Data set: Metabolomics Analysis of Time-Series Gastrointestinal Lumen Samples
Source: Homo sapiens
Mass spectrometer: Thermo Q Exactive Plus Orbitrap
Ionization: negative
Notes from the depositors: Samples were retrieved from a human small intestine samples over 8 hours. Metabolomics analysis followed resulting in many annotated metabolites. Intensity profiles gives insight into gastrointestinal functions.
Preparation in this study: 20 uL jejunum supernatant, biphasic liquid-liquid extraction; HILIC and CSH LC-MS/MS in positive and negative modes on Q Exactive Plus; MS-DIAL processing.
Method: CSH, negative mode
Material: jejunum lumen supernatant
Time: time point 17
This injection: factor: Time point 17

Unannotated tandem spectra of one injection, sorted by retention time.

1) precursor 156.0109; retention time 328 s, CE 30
78.9717;2 79.9795;2 92.0489;53 156.0109;100

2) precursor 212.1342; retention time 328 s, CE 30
92.0489;29 134.0263;6 136.0421;19 140.9998;32 146.0959;51 148.1115;100 156.0108;22

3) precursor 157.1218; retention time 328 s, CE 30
75.0071;6 93.0523;5 98.9378;12 113.0954;3 113.9247;60 157.1218;100

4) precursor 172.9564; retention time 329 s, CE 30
154.9458;100 172.9564;19

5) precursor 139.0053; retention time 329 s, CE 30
96.9586;100 139.0054;30

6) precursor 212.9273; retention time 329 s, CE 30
92.0491;14 93.0521;16 136.0419;16 137.0451;8 140.9998;13 142.0035;22 147.0995;46 148.1116;9 149.1151;100 156.0109;10 157.0145;13

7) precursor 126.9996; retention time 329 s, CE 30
78.9388;89 90.0546;92 99.0426;100 115.0276;90

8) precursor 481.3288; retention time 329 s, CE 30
83.0484;27 196.8369;100 391.2337;28 473.3341;23 475.8570;23

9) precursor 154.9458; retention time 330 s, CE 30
72.9916;1 108.0667;1 154.9458;100

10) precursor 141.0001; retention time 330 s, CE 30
73.6030;94 76.1087;75 79.1878;72 89.6650;72 118.4640;100 118.7269;78 121.4984;83

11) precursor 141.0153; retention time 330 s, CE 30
95.4892;100 114.4297;89 117.8565;97

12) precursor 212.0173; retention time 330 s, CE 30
92.0490;33 136.0419;21 140.9998;35 146.0958;42 148.1115;100 156.0108;23

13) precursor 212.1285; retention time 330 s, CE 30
92.0490;32 134.0266;5 136.0421;23 140.9999;33 146.0958;45 148.1115;100 156.0105;22

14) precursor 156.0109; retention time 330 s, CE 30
92.0489;45 156.0109;100

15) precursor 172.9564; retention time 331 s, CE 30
154.9458;100 172.9564;20

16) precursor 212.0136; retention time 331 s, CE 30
92.0489;31 134.0266;6 136.0420;23 140.9998;34 146.0958;47 148.1116;100 156.0111;20

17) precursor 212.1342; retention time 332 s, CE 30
92.0490;31 134.0266;5 136.0422;23 140.9999;38 146.0959;49 148.1116;100 156.0107;26

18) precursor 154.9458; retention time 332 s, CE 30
72.9917;2 81.0526;1 154.9457;100

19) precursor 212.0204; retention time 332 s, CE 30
92.0489;32 134.0265;5 136.0423;23 140.9999;31 146.0959;51 148.1116;100 156.0110;24 212.0243;11

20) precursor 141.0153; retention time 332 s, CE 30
70.2025;99 87.9542;90 91.4491;100

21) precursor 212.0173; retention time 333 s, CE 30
92.0490;36 134.0259;5 136.0422;24 140.9999;39 146.0959;51 148.1116;100 156.0109;21

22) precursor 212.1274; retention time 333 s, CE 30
92.0489;32 134.0264;5 136.0421;23 140.9998;36 146.0958;51 148.1116;100 156.0112;24

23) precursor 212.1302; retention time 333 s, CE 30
92.0489;37 134.0265;6 136.0422;24 140.9999;33 146.0959;49 148.1116;100 156.0109;25

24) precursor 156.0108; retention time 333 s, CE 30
78.9718;3 79.9794;2 92.0489;45 156.0109;100

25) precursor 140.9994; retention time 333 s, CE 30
117.7112;90 135.4445;100

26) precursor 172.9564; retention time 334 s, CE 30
154.9458;100 172.9564;20

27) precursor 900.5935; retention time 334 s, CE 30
141.0153;100

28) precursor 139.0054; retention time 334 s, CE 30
96.9585;100 139.0054;26

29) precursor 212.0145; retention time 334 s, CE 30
92.0489;33 134.0266;5 136.0420;21 140.9999;35 146.0958;49 148.1116;100 156.0108;23

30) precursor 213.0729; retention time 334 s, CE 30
92.0490;17 93.0523;17 136.0423;12 137.0445;8 140.9999;14 142.0031;18 147.0993;42 148.1120;9 149.1151;100 156.0108;7 157.0146;12

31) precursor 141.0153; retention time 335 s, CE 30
76.1393;99 90.5761;100

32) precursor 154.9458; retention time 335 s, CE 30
70.3909;2 80.5395;1 94.4140;1 107.4067;1 109.3085;2 126.9402;2 154.9458;100

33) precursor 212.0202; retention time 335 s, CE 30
92.0490;34 134.0266;6 136.0423;22 141.0000;42 146.0959;55 148.1116;100 156.0108;27

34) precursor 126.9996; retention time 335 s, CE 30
71.4944;87 72.6238;93 80.9075;100 119.6109;86

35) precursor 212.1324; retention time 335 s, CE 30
92.0489;34 134.0262;5 136.0423;22 140.9999;32 146.0959;44 148.1116;100 156.0108;18

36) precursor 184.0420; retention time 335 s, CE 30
76.9683;6 94.9790;2 116.1483;1 166.0318;12 182.0270;2 184.0421;100

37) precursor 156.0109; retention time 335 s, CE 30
79.9795;2 92.0489;46 156.0109;100

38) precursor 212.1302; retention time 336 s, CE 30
92.0489;36 134.0265;5 136.0420;24 140.9998;36 146.0958;51 148.1115;100 156.0109;23

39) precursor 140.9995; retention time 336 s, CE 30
89.4385;97 97.0301;100

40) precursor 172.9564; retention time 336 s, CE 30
154.9458;100 172.9564;20

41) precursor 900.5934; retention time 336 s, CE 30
141.0153;100 281.2482;7

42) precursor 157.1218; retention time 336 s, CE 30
93.0528;9 98.9376;4 113.0959;10 113.9246;32 123.1282;2 157.1219;100

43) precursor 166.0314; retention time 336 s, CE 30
131.8350;100 138.1518;95

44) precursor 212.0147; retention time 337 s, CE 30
92.0490;34 134.0265;6 136.0421;21 141.0000;32 146.0959;48 148.1115;100 156.0108;23

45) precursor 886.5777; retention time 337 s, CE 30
126.9996;100 128.0871;7 201.1916;11 300.7291;6 523.0805;7 633.8363;6

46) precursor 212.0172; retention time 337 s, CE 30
92.0490;30 134.0271;6 136.0421;22 140.9998;32 146.0960;51 148.1116;100 156.0109;22

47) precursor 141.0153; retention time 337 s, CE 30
72.9137;74 75.0912;92 86.1003;79 92.1052;76 95.8739;89 100.0056;90 103.1300;100 114.0101;77 114.0842;71 115.9414;82 118.0721;77 125.0532;71 126.1059;73 131.0750;73

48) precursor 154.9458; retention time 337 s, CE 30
82.4614;1 131.3417;1 154.9458;100

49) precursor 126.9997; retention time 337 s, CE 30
73.9931;77 79.9568;76 114.1409;100

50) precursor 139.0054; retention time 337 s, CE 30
96.9585;100 127.6935;4 139.0054;24

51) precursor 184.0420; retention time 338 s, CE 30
76.9684;5 94.9789;2 116.1057;1 164.0161;1 166.0315;9 169.9392;1 182.0261;2 184.0421;100

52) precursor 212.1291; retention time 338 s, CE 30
92.0490;34 134.0261;5 136.0421;27 140.9999;34 146.0959;47 148.1116;100 156.0108;21

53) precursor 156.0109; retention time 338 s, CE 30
79.9793;4 92.0489;49 156.0109;100

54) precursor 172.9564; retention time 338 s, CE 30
154.9458;100 172.9564;19

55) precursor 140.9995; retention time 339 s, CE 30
76.0427;78 98.9541;100 122.6184;90

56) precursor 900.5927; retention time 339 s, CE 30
82.9475;4 102.5829;5 141.0152;100 196.5802;12 196.6021;28 304.2151;9

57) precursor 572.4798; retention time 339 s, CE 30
84.2856;64 85.2411;53 85.9690;54 102.1903;54 105.6792;54 201.2025;100 465.6197;67

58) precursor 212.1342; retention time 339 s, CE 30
92.0489;30 134.0269;7 136.0421;22 140.9999;38 146.0959;52 148.1116;100 156.0109;22

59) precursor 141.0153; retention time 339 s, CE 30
98.3197;81 98.9636;100 107.1740;87

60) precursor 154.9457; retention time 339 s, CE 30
72.9914;1 154.9458;100
